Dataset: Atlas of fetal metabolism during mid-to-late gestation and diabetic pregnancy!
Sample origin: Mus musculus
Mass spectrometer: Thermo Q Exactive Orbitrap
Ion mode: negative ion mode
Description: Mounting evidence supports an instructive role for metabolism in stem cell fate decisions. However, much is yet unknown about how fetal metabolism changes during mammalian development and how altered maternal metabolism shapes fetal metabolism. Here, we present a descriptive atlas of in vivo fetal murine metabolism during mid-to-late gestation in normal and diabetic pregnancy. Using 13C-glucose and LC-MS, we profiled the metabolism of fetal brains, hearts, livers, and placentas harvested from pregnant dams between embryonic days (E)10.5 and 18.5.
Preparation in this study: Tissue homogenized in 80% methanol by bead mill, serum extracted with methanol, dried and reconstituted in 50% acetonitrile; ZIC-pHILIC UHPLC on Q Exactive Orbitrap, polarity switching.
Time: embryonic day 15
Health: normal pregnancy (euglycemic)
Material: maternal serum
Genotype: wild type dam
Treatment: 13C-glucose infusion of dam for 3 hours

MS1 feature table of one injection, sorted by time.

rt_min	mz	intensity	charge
9.52	138.0383	5.4e4	-
9.52	314.8787	4.8e4	-
9.52	505.9860	4.5e4	-
9.52	298.0449	4.4e4	-
9.52	139.0416	3.7e4	-
9.52	213.9833	2.9e4	-
9.52	390.9528	2.7e4	-
9.52	228.9952	2.5e4	-
9.52	247.0560	2.1e4	-
9.52	159.0648	1.8e4	-
9.52	396.0214	1.6e4	-
9.52	134.0456	1.3e4	-
9.57	523.0550	3.2e5	1
9.57	135.0692	6.2e4	-
9.57	447.0608	5.5e4	-
9.57	306.0754	5.1e4	-
9.57	545.0386	4.2e4	-
9.57	543.0192	3.9e4	-
9.57	643.0146	3.0e4	-
9.57	134.9878	2.9e4	-
9.57	207.0928	2.8e4	-
9.57	195.9909	2.8e4	-
9.57	388.9641	2.8e4	-
9.57	761.0853	2.0e4	-
9.57	225.0062	1.7e4	-
9.57	144.0649	1.5e4	-
9.57	317.0977	1.5e4	-
9.57	239.0153	1.3e4	-
9.63	176.0002	2.6e5	2
9.63	432.9745	1.7e5	1
9.63	525.9397	1.5e5	1
9.63	530.9512	8.5e4	-
9.63	623.9165	7.8e4	-
9.63	94.9914	3.8e4	-
9.63	175.0025	2.9e4	-
9.63	552.9332	2.9e4	-
9.63	466.0338	2.7e4	-
9.63	243.5067	2.6e4	-
9.63	650.9106	2.1e4	-
9.63	223.4849	2.1e4	-
9.63	334.9987	2.0e4	-
9.63	627.0881	1.9e4	-
9.63	200.9419	1.7e4	-
9.63	213.0061	1.5e4	-
9.63	176.9986	1.5e4	-
9.63	590.9185	1.4e4	-
9.69	368.0575	2.6e5	1
9.69	439.0168	1.7e5	1
9.69	352.0128	1.7e5	-
9.69	222.4830	1.5e5	2
9.69	430.9860	1.0e5	1
9.69	103.9973	7.8e4	-
9.69	508.9627	5.6e4	-
9.69	547.9219	4.9e4	-
9.69	374.9908	4.8e4	-
9.69	356.9985	3.9e4	-
9.69	645.8989	3.4e4	-
9.69	140.0337	3.3e4	-
9.69	510.9507	3.0e4	-
9.69	184.8926	2.9e4	-
9.69	175.0345	2.7e4	-
9.69	175.5021	2.6e4	-
9.69	232.9012	2.5e4	-
9.69	472.9678	2.1e4	-
9.69	265.0415	2.0e4	-
9.69	184.0236	2.0e4	-
9.69	450.9855	1.9e4	-
9.69	743.8754	1.8e4	-
9.69	119.0333	1.8e4	-
9.69	94.9544	1.7e4	-
9.69	454.9568	1.6e4	-
9.69	178.9018	1.4e4	-
9.69	179.0180	1.4e4	-
9.69	122.0231	1.2e4	-
9.74	259.0213	1.6e5	1
9.74	246.9906	1.2e5	-
9.74	523.0847	1.1e5	1
9.74	328.9724	1.1e5	-
9.74	170.9953	9.0e4	-
9.74	192.0215	6.7e4	-
9.74	221.0289	6.7e4	-
9.74	467.9556	4.4e4	-
9.74	307.0060	2.8e4	-
9.74	388.9392	2.5e4	-
9.74	188.0185	2.3e4	-
9.74	219.1336	1.9e4	-
9.74	200.9670	1.9e4	-
9.74	241.0582	1.3e4	-
9.80	205.0338	7.1e4	-
9.80	351.0554	6.3e4	1
9.80	183.0300	5.9e4	-
9.80	185.9977	5.6e4	-
9.80	404.9603	4.0e4	-
9.80	189.0866	3.4e4	-
9.80	151.0382	3.4e4	-
9.80	401.0583	3.3e4	-
9.80	259.0120	3.0e4	-
9.80	482.9372	2.5e4	-
9.80	358.8852	2.2e4	-
9.80	350.9541	2.0e4	-
9.80	198.9904	2.0e4	-
9.80	184.0597	1.9e4	-
9.80	545.1029	1.2e4	-
9.80	94.9821	1.1e4	-
9.80	132.9655	1.1e4	-
9.80	335.0999	1.1e4	-
9.86	274.1399	2.7e5	1
9.86	303.0821	7.0e4	-
9.86	302.1457	5.7e4	-
9.86	372.1161	4.9e4	-
9.86	212.0391	4.5e4	-
9.86	341.9979	4.4e4	-
9.86	294.0276	2.1e4	-
9.86	296.1214	1.8e4	-
9.86	270.9335	1.6e4	-
9.86	139.0054	1.2e4	-
9.86	330.8782	1.2e4	-
9.92	174.9454	3.8e5	-
9.92	184.9841	1.7e5	1
9.92	118.9970	1.5e5	-
9.92	336.8859	5.7e4	-
9.92	149.0075	5.5e4	-
9.92	195.0497	5.3e4	-
9.92	187.9941	3.9e4	-
9.92	276.8940	3.9e4	-
9.92	330.9003	3.9e4	-
9.92	231.9481	2.6e4	-
9.92	348.9107	2.5e4	-
9.92	175.9450	2.1e4	-
9.92	134.9239	2.0e4	-
9.92	282.9614	1.8e4	-
9.92	396.8522	1.6e4	-
9.92	234.9250	1.5e4	-
9.92	253.9226	1.5e4	-
9.92	410.8783	1.1e4	-
9.97	190.0342	2.4e5	1
9.97	146.0442	2.2e5	-
9.97	252.9231	1.4e5	-
9.97	202.9415	6.5e4	-
9.97	229.9527	5.7e4	-
9.97	289.0667	5.1e4	-
9.97	234.9125	4.5e4	-
9.97	180.9506	4.3e4	-
9.97	204.9372	2.8e4	-
9.97	238.8968	2.6e4	-
9.97	254.8745	2.3e4	-
9.97	260.1236	2.2e4	-
9.97	356.8965	2.1e4	-
9.97	184.8947	2.0e4	-
9.97	261.0718	1.9e4	-
9.97	348.9967	1.5e4	-
9.97	236.8726	1.4e4	-
10.03	201.1343	1.9e5	1
10.03	116.9269	7.6e4	-
10.03	168.9796	5.9e4	-
10.03	220.8983	3.6e4	-
10.03	312.8899	2.3e4	-
10.03	214.9381	2.0e4	-
10.03	358.8673	1.8e4	-
10.03	321.0931	1.7e4	-
10.03	299.1115	1.6e4	-
10.03	254.9188	1.4e4	-
10.03	278.8893	1.4e4	-
10.03	247.0559	1.4e4	-
10.03	383.9857	1.3e4	-
10.03	338.8856	1.3e4	-
10.03	160.9477	1.3e4	-
10.03	240.8884	1.2e4	-
10.03	232.9235	1.1e4	-
10.03	276.8652	1.0e4	-
10.09	118.9499	1.6e5	-
10.09	172.9564	1.1e5	-
10.09	158.9424	1.1e5	-
10.09	136.9605	8.8e4	-
10.09	136.9479	7.3e4	-
10.09	196.9276	5.1e4	-
10.09	238.9092	5.0e4	-
10.09	260.8912	3.4e4	-
10.09	294.9043	2.5e4	-
10.09	316.8865	2.4e4	-
10.09	278.9194	2.1e4	-
10.09	120.0108	2.0e4	-
10.09	258.9197	1.8e4	-
10.09	276.9309	1.5e4	-
10.09	338.8685	1.5e4	-
10.09	274.9054	1.4e4	-
10.09	300.9014	1.4e4	-
10.09	173.9561	1.4e4	-
10.09	154.9455	1.3e4	-
10.09	307.9941	1.2e4	-
10.09	180.9564	1.2e4	-
10.09	260.9091	1.1e4	-
10.09	298.8761	1.1e4	-
10.09	72.9682	1.0e4	-
10.15	165.0389	2.3e5	1
10.15	236.0222	1.4e5	-
10.15	308.0562	1.1e5	-
10.15	122.9659	6.8e4	-
10.15	313.0028	5.4e4	-
10.15	94.9914	5.3e4	-
10.15	156.9416	4.6e4	-
10.15	192.9181	4.6e4	-
10.15	224.9145	4.5e4	-
10.15	176.9405	4.4e4	-
10.15	286.0120	3.5e4	-
10.15	140.9640	3.3e4	-
10.15	188.9380	3.0e4	-
10.15	198.9528	2.9e4	-
10.15	206.0452	2.8e4	-
10.15	282.0064	2.8e4	-
10.15	250.0356	2.5e4	-
10.15	390.9794	2.3e4	-
10.15	140.9766	2.3e4	-
10.15	174.9164	2.2e4	-
10.15	166.9558	1.9e4	-
10.15	258.8906	1.8e4	-
10.15	236.9201	1.7e4	-
10.15	312.0065	1.5e4	-
10.15	138.9399	1.5e4	-
10.15	167.9427	1.4e4	-
10.15	328.9238	1.3e4	-
10.15	134.9714	1.3e4	-
10.15	294.8666	1.2e4	-
10.15	336.8971	1.1e4	-
10.15	204.9118	1.1e4	-
10.21	96.9586	5.7e5	-
10.21	184.9665	5.2e4	-
10.21	255.0864	2.4e4	-
10.21	250.9466	1.9e4	-
10.21	222.9138	1.5e4	-
10.26	351.0553	2.3e5	1
10.26	611.1419	1.9e5	1
10.26	270.9243	1.3e5	-
10.26	175.0231	9.8e4	-
10.26	257.9906	9.5e4	1
10.26	365.1183	8.0e4	-
10.26	182.8961	7.5e4	-
10.26	314.8943	6.0e4	-
10.26	186.9636	4.6e4	-
10.26	305.0675	3.9e4	-
10.26	336.8756	3.8e4	-
10.26	208.9358	3.4e4	-
10.26	261.0008	3.0e4	-
10.26	172.9686	2.2e4	-
10.26	200.9849	1.9e4	-
10.32	194.9342	3.7e5	-
10.32	216.9175	1.7e5	-
10.32	389.0492	8.4e4	-
10.32	96.9326	8.4e4	-
10.32	158.9329	6.4e4	-
10.32	336.8665	6.0e4	-
10.32	314.8843	5.8e4	-
10.32	238.8902	5.7e4	-
10.32	306.9965	5.0e4	-
10.32	264.9415	4.3e4	-
10.32	272.9133	3.7e4	-
10.32	449.0223	3.4e4	-
10.32	182.9289	3.1e4	-
10.32	296.9204	3.0e4	-
10.32	166.9738	3.0e4	-
10.32	218.9429	2.8e4	-
10.32	358.9538	2.8e4	-
10.32	120.9362	1.7e4	-
10.32	180.9412	1.7e4	-
10.38	118.9404	3.6e5	-
10.38	194.9567	2.4e5	-
10.38	194.8943	1.6e5	-
10.38	308.0467	1.1e5	-
10.38	79.9552	6.6e4	-
10.38	216.8958	5.8e4	-
10.38	171.1376	5.3e4	-
10.38	134.9143	3.7e4	-
10.38	176.9318	3.4e4	-
10.38	136.9510	2.4e4	-
10.38	261.1485	2.0e4	-
10.38	472.7789	1.9e4	-
10.38	137.9390	1.9e4	-
10.38	216.9438	1.5e4	-
10.38	269.2476	1.3e4	-
10.38	116.9055	1.3e4	-
10.44	195.9254	5.4e5	-
10.44	174.9358	4.5e5	-
10.44	96.9478	3.7e5	-
10.44	336.8573	3.3e5	-
10.44	96.9842	2.6e5	-
10.44	138.9690	2.6e5	-
10.44	292.8937	2.5e5	-
10.44	412.8406	2.4e5	-
10.44	96.9551	2.4e5	-
10.44	97.9578	2.2e5	-
10.44	176.9153	2.1e5	-
10.44	254.8930	1.9e5	-
10.44	434.8236	1.7e5	-
10.44	232.8820	1.4e5	-
10.44	316.8709	1.4e5	-
10.44	254.9026	1.1e5	-
10.44	330.8495	1.0e5	-
10.44	182.9542	8.9e4	-
10.44	503.9809	8.2e4	-
10.44	456.8053	7.8e4	-
10.44	183.0295	7.6e4	-
10.44	152.9160	6.7e4	-
10.44	252.9135	6.4e4	-
10.44	162.9562	6.4e4	-
10.44	428.8178	6.1e4	-
10.44	198.9259	5.4e4	-
10.44	352.8311	5.3e4	-
10.44	236.8826	5.2e4	-
10.44	414.8376	5.1e4	-
10.44	338.8527	4.9e4	-
10.44	232.8733	4.7e4	-
10.44	623.9302	3.7e4	-
10.44	217.9077	3.7e4	-
10.44	548.7652	3.3e4	-
10.44	218.9117	3.2e4	-
10.44	412.8515	3.1e4	-
10.44	352.8697	3.0e4	-
10.44	525.9622	3.0e4	-
10.44	184.9517	3.0e4	-
10.44	238.1073	2.9e4	-
10.44	197.9212	2.7e4	-
10.44	315.8745	2.7e4	-
10.44	316.8797	2.6e4	-
10.44	182.9440	2.4e4	-
10.44	105.9343	2.2e4	-
10.44	332.8455	1.9e4	-
10.44	228.2036	1.9e4	-
10.44	272.9037	1.8e4	-
10.44	472.8182	1.6e4	-
10.44	441.9595	1.6e4	-
10.44	334.8686	1.5e4	-
10.44	269.2110	1.3e4	-
10.44	118.9026	1.3e4	-
10.44	99.0071	1.1e4	-
10.49	194.8969	3.1e5	-
10.49	330.8403	2.2e5	-
10.49	194.8548	1.7e5	-
10.49	218.9036	1.5e5	-
10.49	194.9534	1.5e5	-
10.49	131.0242	1.2e5	-
10.49	96.9646	9.6e4	-
10.49	182.9872	9.2e4	-
10.49	183.9976	8.0e4	-
10.49	182.8982	8.0e4	-
10.49	96.9528	6.4e4	-
10.49	194.9112	5.2e4	-
10.49	466.9704	5.0e4	-
10.49	532.7878	4.6e4	-
10.49	450.7878	4.2e4	-
10.49	96.9724	3.6e4	-
10.49	332.8360	3.1e4	-
10.49	374.8413	2.7e4	-
10.49	436.8199	2.4e4	-
10.49	96.9430	2.0e4	-
10.49	199.0964	2.0e4	-
10.49	218.8842	2.0e4	-
10.49	156.9378	1.3e4	-
10.55	314.8630	3.1e5	1
10.55	369.0038	2.0e5	1
10.55	96.9502	1.8e5	-
10.55	194.9350	1.7e5	-
10.55	96.9621	1.2e5	-
10.55	96.9830	1.1e5	-
10.55	132.0277	8.9e4	-
10.55	258.9905	8.6e4	-
10.55	434.8108	8.6e4	-
10.55	182.9711	8.4e4	-
10.55	194.9958	7.5e4	-
10.55	98.9652	6.7e4	-
10.55	136.9384	6.1e4	-
10.55	182.9786	3.5e4	-
10.55	184.9340	3.3e4	-
10.55	488.9526	2.4e4	-
10.55	367.0085	2.1e4	-
10.55	152.0700	1.3e4	-
10.61	130.0210	4.1e5	-
10.61	176.0178	2.9e5	-
10.61	85.0278	2.2e5	-
10.61	131.0244	1.8e5	-
10.61	177.0214	7.9e4	-
10.61	128.0700	2.8e4	-
10.61	394.9651	2.6e4	-
10.61	87.0345	2.2e4	-
10.61	182.9999	2.2e4	-
10.61	192.0392	2.1e4	-
10.61	185.0801	1.8e4	-
10.61	368.0073	1.6e4	-
10.61	236.1725	1.5e4	-
10.61	148.0598	1.1e4	-
10.67	112.0104	5.6e5	-
10.67	191.0460	5.1e5	-
10.67	190.9874	4.1e5	-
10.67	310.9674	3.4e5	1
10.67	113.0137	2.3e5	-
10.67	191.0067	1.9e5	1
10.67	191.0533	1.6e5	-
10.67	191.9910	1.2e5	-
10.67	310.9552	9.7e4	-
10.67	291.9958	9.3e4	-
10.67	191.0032	8.4e4	-
